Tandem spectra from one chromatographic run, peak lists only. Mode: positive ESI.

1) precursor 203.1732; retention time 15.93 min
       M/Z norm. int.
   67.0541         19
   79.0539         19
   81.0694         29
   91.0545         55
   93.0724         18
   95.0866         27
  105.0704        100
  107.0874         18
  109.1011         20
  119.0873         52
  121.1041         14
  133.1030         47
  147.1169         63
  161.1344         15

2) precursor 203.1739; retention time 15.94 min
       M/Z norm. int.
   67.0551         24
   79.0556         17
   81.0709         31
   91.0552         51
   93.0716         28
   95.0856         40
  105.0711        100
  107.0876         17
  109.1024         16
  119.0857         65
  133.1037         44
  145.1019         16
  147.1178         66
  161.1363         13

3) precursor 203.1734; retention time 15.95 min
       M/Z norm. int.
   67.0546         18
   81.0704         33
   91.0560         40
   93.0699         23
   95.0873         24
  105.0708        100
  107.0856         26
  109.1022         16
  119.0858         60
  121.1008         20
  133.1024         39
  145.1012         18
  147.1173         64
  161.1334         20

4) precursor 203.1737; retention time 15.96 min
       M/Z norm. int.
   67.0541         23
   69.0692         12
   79.0546         24
   81.0697         32
   91.0546         49
   93.0712         28
   95.0861         34
  105.0700        100
  107.0872         14
  109.1032         14
  119.0865         55
  133.1019         44
  147.1174         57
  161.1327         13

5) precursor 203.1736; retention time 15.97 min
       M/Z norm. int.
   67.0546         20
   79.0534         19
   81.0710         25
   91.0543         52
   93.0704         25
   95.0870         23
  105.0704        100
  107.0856         21
  109.1014         23
  119.0865         57
  131.0847         17
  133.1023         49
  145.1023         18
  147.1172         65

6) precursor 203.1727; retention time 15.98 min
       M/Z norm. int.
   67.0548         13
   79.0550         19
   81.0699         20
   91.0550         42
   93.0718         15
   95.0861         26
  105.0707        100
  107.0854         21
  109.1034         15
  119.0862         62
  133.1024         37
  145.1032         11
  147.1180         61
  161.1322         18

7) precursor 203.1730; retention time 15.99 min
       M/Z norm. int.
   67.0543         19
   79.0537         18
   81.0703         29
   91.0543         51
   93.0697         20
   95.0863         39
  105.0711        100
  106.0749         17
  107.0856         20
  109.1011         20
  119.0861         70
  133.1014         49
  147.1182         62
  161.1338         16

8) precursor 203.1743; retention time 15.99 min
       M/Z norm. int.
   67.0550         22
   79.0545         19
   81.0710         26
   91.0552         45
   93.0692         28
   95.0863         41
  105.0702        100
  107.0862         19
  109.1024         17
  119.0860         62
  131.0867         18
  133.1031         50
  147.1178         74
  161.1332         19

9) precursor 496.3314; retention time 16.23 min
       M/Z norm. int.
   86.0981          5
  104.1077         69
  105.1106          3
  184.0755        100
  185.0813          6
  258.1076          4
  478.3318          6

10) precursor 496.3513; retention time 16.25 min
       M/Z norm. int.
   86.0943          4
  104.1074         67
  184.0744        100
  185.0723          7
  478.3382          7

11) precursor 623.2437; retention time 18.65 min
       M/Z norm. int.
  279.2514          5
  313.2689          6
  545.2234         11
  546.2460          8
  563.2234          7
  595.3763          5
  605.2481         32
  605.3691         11
  606.2371         15
  607.2570          5
  623.2493        100

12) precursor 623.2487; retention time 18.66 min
       M/Z norm. int.
  531.2640          5
  545.2322          6
  563.2185          5
  595.5524          4
  605.2357         49
  606.2458         15
  606.3979          5
  623.2462        100

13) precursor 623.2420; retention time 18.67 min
       M/Z norm. int.
  315.2023          5
  545.2218         13
  546.2395          5
  573.1987          6
  605.2351         37
  606.2531         13
  607.2529          6
  623.2501        100

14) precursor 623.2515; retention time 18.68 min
       M/Z norm. int.
  529.2217          6
  545.2390         12
  605.2438         35
  606.2494         11
  623.2469        100

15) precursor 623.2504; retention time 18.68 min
       M/Z norm. int.
  545.2182         10
  546.2464          8
  557.9979          5
  573.2288          6
  574.2010          5
  605.2408         45
  606.2293         16
  607.2565          5
  621.2566          9
  623.2497        100

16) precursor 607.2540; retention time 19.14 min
       M/Z norm. int.
  508.5959          4
  547.2296          7
  548.2506          5
  607.2595        100

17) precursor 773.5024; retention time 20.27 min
       M/Z norm. int.
  259.2092         25
  260.2090          8
  333.2438         16
  335.2583         39
  336.2676          6
  611.4592        100
  612.4668         51
  613.4633          7
  737.5056          6
  754.5447          5
  755.5068          7
  756.5595          6
  757.5139          6
  773.5056         20

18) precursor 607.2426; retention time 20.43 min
       M/Z norm. int.
  547.2315        100
  548.2775         64

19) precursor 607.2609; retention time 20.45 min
       M/Z norm. int.
  460.2025          4
  547.2745          4
  595.6326          6
  607.2569        100

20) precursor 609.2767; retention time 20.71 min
       M/Z norm. int.
  531.2444          2
  550.2430          1
  559.2309          1
  591.2610         11
  592.2618          4
  593.2695          1
  609.2709        100

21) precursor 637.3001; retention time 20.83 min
       M/Z norm. int.
  247.1959          4
  393.1080          5
  525.1769         11
  581.2425         92
  582.2482         25
  582.3525          6
  583.2168          5
  607.5898          5
  637.3052        100

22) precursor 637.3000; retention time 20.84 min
       M/Z norm. int.
  393.0966          4
  394.0958          3
  525.1705          5
  581.2416         78
  582.2441         22
  583.2282          5
  603.4146          3
  637.3055        100

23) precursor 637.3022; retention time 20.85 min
       M/Z norm. int.
  179.8738          4
  337.0237          4
  337.0927          4
  393.0797          9
  525.1759         11
  581.2366         90
  582.2435         26
  582.3957          4
  583.2449          3
  616.3211          3
  633.2319          4
  637.3027        100

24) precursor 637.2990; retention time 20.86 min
       M/Z norm. int.
  147.1170          5
  355.0626          4
  393.0881         14
  525.1789          9
  525.2329          7
  581.2436         99
  582.2403         28
  583.2580          5
  637.3067        100

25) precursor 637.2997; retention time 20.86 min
       M/Z norm. int.
  209.1866          5
  337.0242          4
  393.0866          9
  525.1834          9
  581.2412         92
  581.4387          5
  582.2563         24
  583.2388          6
  637.3087        100

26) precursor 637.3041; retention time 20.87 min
       M/Z norm. int.
  393.0887          5
  525.1705         11
  572.8930          6
  581.2458        100
  582.2416         34
  582.3331         10
  635.3210          5
  637.3026         88

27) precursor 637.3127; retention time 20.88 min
       M/Z norm. int.
  393.0786          3
  525.1785          4
  581.2406         71
  582.2430         19
  583.2228          7
  637.3071        100

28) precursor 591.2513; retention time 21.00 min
       M/Z norm. int.
  589.2394          7
  591.2590        100

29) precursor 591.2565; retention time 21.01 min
       M/Z norm. int.
  179.1540          6
  254.2150          5
  585.6695          6
  591.2597        100

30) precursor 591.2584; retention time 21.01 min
       M/Z norm. int.
  569.4554          4
  589.2656          4
  591.2621        100

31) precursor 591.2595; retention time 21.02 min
       M/Z norm. int.
  105.0739          3
  589.2303          4
  591.2600        100

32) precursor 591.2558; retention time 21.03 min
       M/Z norm. int.
  590.2866          4
  591.2571        100

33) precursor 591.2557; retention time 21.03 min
       M/Z norm. int.
  531.2614          4
  591.2587        100

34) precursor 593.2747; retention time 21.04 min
       M/Z norm. int.
  447.3215          5
  533.2972          5
  591.2574         51
  593.2764        100

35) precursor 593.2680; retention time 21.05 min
       M/Z norm. int.
  533.2119          2
  591.2629         18
  593.2751        100

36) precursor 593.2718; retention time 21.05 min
       M/Z norm. int.
  541.2034          1
  590.0622          1
  591.2540          8
  593.2742        100

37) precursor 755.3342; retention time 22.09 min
       M/Z norm. int.
  184.0909         13
  755.3452        100

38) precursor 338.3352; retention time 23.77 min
       M/Z norm. int.
   69.0691         68
   71.0860         43
   81.0699         34
   83.0863         67
   85.1016         37
   95.0854         51
   97.0643         28
   97.1013        100
  100.0758         57
  109.1016         35
  111.1174         28
  114.0912         42
  125.0982         28
  128.1076         25

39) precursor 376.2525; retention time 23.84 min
       M/Z norm. int.
  209.1254          9
  292.2008         12
  293.1875         10
  293.2451          5
  299.2764          5
  302.1834         11
  302.2189         10
  302.2914          6
  303.1896          6
  358.2447          8
  359.2513          5
  376.2577        100

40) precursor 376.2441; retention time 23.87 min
       M/Z norm. int.
  209.1313         22
  218.1278         36
  292.2022         35
  293.1915         55
  294.2167         37
  302.1896        100

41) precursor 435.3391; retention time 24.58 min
       M/Z norm. int.
   93.0712         12
  107.0836         12
  121.0663          9
  133.1001         12
  135.1171         10
  136.1301          5
  161.0976         32
  179.1065        100
  180.1121         10
  182.1154          6
  197.1170         10

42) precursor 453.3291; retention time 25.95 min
       M/Z norm. int.
   89.0650          5
  187.0385        100
  188.0394         12
  275.2617          6

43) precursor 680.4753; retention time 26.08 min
       M/Z norm. int.
  307.2489          5
  495.2674          5
  551.3221         14
  607.3812         42
  608.3763         14
  608.4251          9
  608.6031          9
  663.4460        100
  664.4539         32
  665.4645          6

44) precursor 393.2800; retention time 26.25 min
       M/Z norm. int.
  292.2008          3
  376.2590        100
  377.2583         28
  378.2299          3

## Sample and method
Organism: Myoporum caprarioides
Acquired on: micrOTOF-Q II
Preparation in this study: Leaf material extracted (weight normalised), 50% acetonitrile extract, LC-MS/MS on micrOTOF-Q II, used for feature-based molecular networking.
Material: leaf extract
Phylogenetic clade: ag
Setting: southwestern temperate
Study: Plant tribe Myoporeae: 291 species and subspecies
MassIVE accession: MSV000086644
